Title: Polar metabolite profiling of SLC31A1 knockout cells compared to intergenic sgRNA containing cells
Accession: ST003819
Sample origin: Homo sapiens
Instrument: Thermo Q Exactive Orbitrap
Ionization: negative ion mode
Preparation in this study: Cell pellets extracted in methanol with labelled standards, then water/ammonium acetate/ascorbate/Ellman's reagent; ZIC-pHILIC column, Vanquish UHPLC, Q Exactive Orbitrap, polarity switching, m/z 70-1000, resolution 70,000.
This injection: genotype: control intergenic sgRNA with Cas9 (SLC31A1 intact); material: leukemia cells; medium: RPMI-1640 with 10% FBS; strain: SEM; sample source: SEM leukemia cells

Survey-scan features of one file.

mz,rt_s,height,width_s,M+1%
329.073,535,4.1e5,17,-
369.013,535,2.2e5,8,-
199.170,535,1.4e5,17,-
190.040,535,1.3e5,18,-
129.092,535,1.1e5,112,-
280.076,535,9.3e4,8,-
368.088,537,4.9e5,10,-
422.143,537,4.2e5,8,-
98.025,537,1.2e5,22,-
156.996,537,9.9e4,17,-
367.973,537,9.7e4,14,-
334.076,538,1.2e6,65,15
164.985,538,9.9e5,13,-
664.119,538,5.5e5,13,34
338.912,538,3.4e5,13,-
177.041,538,1.6e5,14,-
124.994,538,1.0e5,28,-
196.025,539,1.0e6,12,-
101.003,539,1.4e5,14,-
220.147,539,1.4e5,23,-
707.139,539,1.4e5,10,-
169.098,539,1.1e5,16,-
84.521,539,9.2e4,8,-
355.034,540,1.2e6,7,11
451.021,540,1.0e6,9,24
75.009,540,1.0e6,9,-
84.770,540,3.8e5,12,-
275.092,540,2.5e5,23,-
101.005,540,2.5e5,12,-
255.992,540,2.3e5,14,-
143.071,540,1.4e5,25,-
187.022,541,6.4e5,16,-
191.037,541,5.8e5,18,-
92.047,541,4.0e5,12,-
369.045,541,3.8e5,13,-
422.040,541,2.9e5,9,-
212.002,541,2.1e5,15,-
115.040,541,1.9e5,112,-
205.020,541,1.6e5,16,-
94.982,541,1.5e5,10,-
361.056,541,1.2e5,16,-
168.012,542,1.4e6,13,-
139.985,542,6.4e5,15,-
88.040,542,5.6e5,12,-
541.099,542,4.4e5,12,-
165.054,542,3.9e5,13,-
396.024,542,3.4e5,13,-
417.051,542,2.5e5,10,-
197.911,542,1.8e5,10,-
376.128,542,1.7e5,12,-
513.106,542,1.5e5,7,-
233.155,542,1.5e5,16,-
371.030,542,1.2e5,20,-
114.056,542,1.0e5,52,-
663.153,542,1.0e5,20,-
138.015,542,8.7e4,7,-
272.089,543,1.3e6,40,-
519.104,543,5.8e5,13,32
165.061,543,2.2e5,12,-
248.034,543,1.9e5,10,-
142.014,543,1.8e5,20,-
343.034,543,1.5e5,18,-
268.018,545,4.0e5,23,-
334.059,545,3.4e5,21,-
206.997,545,2.6e5,13,-
249.025,545,2.6e5,17,-
123.902,545,2.5e5,46,-
166.998,545,2.0e5,16,-
164.989,545,1.9e5,50,-
165.016,545,1.9e5,12,-
685.136,545,1.5e5,12,-
222.999,545,1.1e5,12,-
134.865,545,9.2e4,8,-
269.014,546,1.3e6,30,-
193.035,546,3.0e5,15,-
367.069,546,2.6e5,17,-
397.079,546,1.5e5,13,-
127.040,546,1.5e5,17,-
443.048,546,1.4e5,15,-
541.082,546,1.4e5,18,-
262.057,546,1.2e5,23,-
148.033,546,1.1e5,8,-
332.076,547,1.1e6,45,14
411.095,547,6.1e5,10,12
467.085,547,2.2e5,21,-
273.092,547,1.9e5,36,-
142.999,547,8.9e4,22,-
380.088,548,3.6e5,9,-
351.093,548,2.5e5,15,-
439.090,548,2.3e5,12,-
373.099,548,1.3e5,12,-
351.056,548,1.1e5,16,-
311.062,548,1.0e5,16,-
125.900,548,8.9e4,15,-
381.085,549,1.2e6,10,12
265.056,549,8.0e5,18,12
306.051,549,3.9e5,25,-
337.094,549,2.9e5,7,-
353.089,549,2.3e5,13,-
153.990,549,2.1e5,12,-
165.095,549,2.1e5,16,-
221.030,549,2.0e5,12,-
161.024,549,1.7e5,10,-
115.076,549,1.7e5,23,-
410.960,549,1.1e5,53,-
586.993,549,1.1e5,7,-
157.051,549,9.7e4,49,-
151.040,549,9.3e4,46,-
453.105,549,8.4e4,7,-
145.014,550,1.3e6,10,-
346.056,550,3.9e5,12,-
333.047,550,3.5e5,15,-
223.046,550,3.3e5,18,-
279.036,550,2.6e5,14,-
308.051,550,2.0e5,9,-
394.992,550,1.9e5,40,-
163.061,550,1.4e5,10,-
227.020,550,1.4e5,14,-
215.033,550,1.4e5,8,-
377.054,550,1.3e5,9,-
379.069,550,1.1e5,12,-
395.064,550,1.1e5,9,-
102.056,550,1.1e5,15,-
398.967,550,8.5e4,7,-
168.043,552,4.1e5,12,-
333.068,552,3.2e5,42,-
313.056,552,2.1e5,17,-
394.986,552,1.9e5,36,-
223.025,552,8.8e4,14,-
335.062,553,8.2e5,13,-
395.083,553,2.0e5,15,-
365.002,553,1.7e5,25,-
143.035,553,1.1e5,25,-
416.983,553,1.0e5,9,-
321.081,554,3.4e5,16,-
423.078,554,1.1e5,13,-
421.062,554,9.9e4,13,-
258.985,554,8.7e4,13,-
358.024,555,2.3e5,14,-
295.047,555,8.6e4,10,-
259.046,556,1.3e6,12,13
307.048,556,1.3e6,30,-
71.014,556,1.1e6,16,-
540.053,556,7.7e5,13,18
343.067,556,2.9e5,16,-
424.969,556,2.4e5,20,-
333.092,556,1.5e5,9,-
291.036,556,1.3e5,23,-
425.094,556,1.2e5,15,-
239.004,556,8.6e4,20,-
346.992,557,1.3e6,22,15
662.104,557,1.3e6,12,29
171.041,557,2.3e5,9,-
433.079,557,2.2e5,10,-
294.055,557,1.9e5,22,-
363.038,557,1.7e5,16,-
103.999,557,1.4e5,114,-
319.028,557,1.3e5,9,-
241.035,557,1.3e5,14,-
120.999,557,1.3e5,51,-
146.059,557,1.2e5,10,-
451.073,557,1.1e5,10,-
346.078,557,8.5e4,8,-
254.078,557,8.5e4,15,-
121.029,558,8.9e5,13,-
313.113,558,5.0e5,8,-
325.058,558,4.0e5,25,-
345.995,558,3.4e5,18,-
171.030,558,3.4e5,17,-
277.037,558,1.2e5,20,-
367.973,558,8.5e4,39,-
261.061,560,9.2e5,15,14
153.019,560,3.5e5,16,-
372.971,560,2.2e5,13,-
475.002,560,1.7e5,14,-
242.067,560,1.4e5,23,-
390.981,560,1.4e5,32,-
197.972,560,1.4e5,17,-
457.089,560,1.2e5,15,-
153.947,560,1.0e5,18,-
371.047,560,8.4e4,9,-
165.020,561,1.4e6,13,10
133.014,561,1.3e6,5,7
218.067,561,9.9e5,10,10
119.035,561,7.4e5,21,-
292.058,561,3.3e5,8,-
125.007,561,2.4e5,8,-
109.041,561,1.6e5,9,-
312.037,561,1.6e5,20,-
397.025,561,1.5e5,14,-
121.041,561,1.3e5,20,-
198.016,561,9.6e4,9,-
281.030,561,9.2e4,23,-
283.046,561,9.0e4,10,-
308.990,561,9.0e4,36,-
154.006,561,8.6e4,20,-
349.078,562,9.7e5,17,17
157.014,562,2.9e5,14,-
123.009,562,2.3e5,27,-
341.052,562,2.1e5,13,-
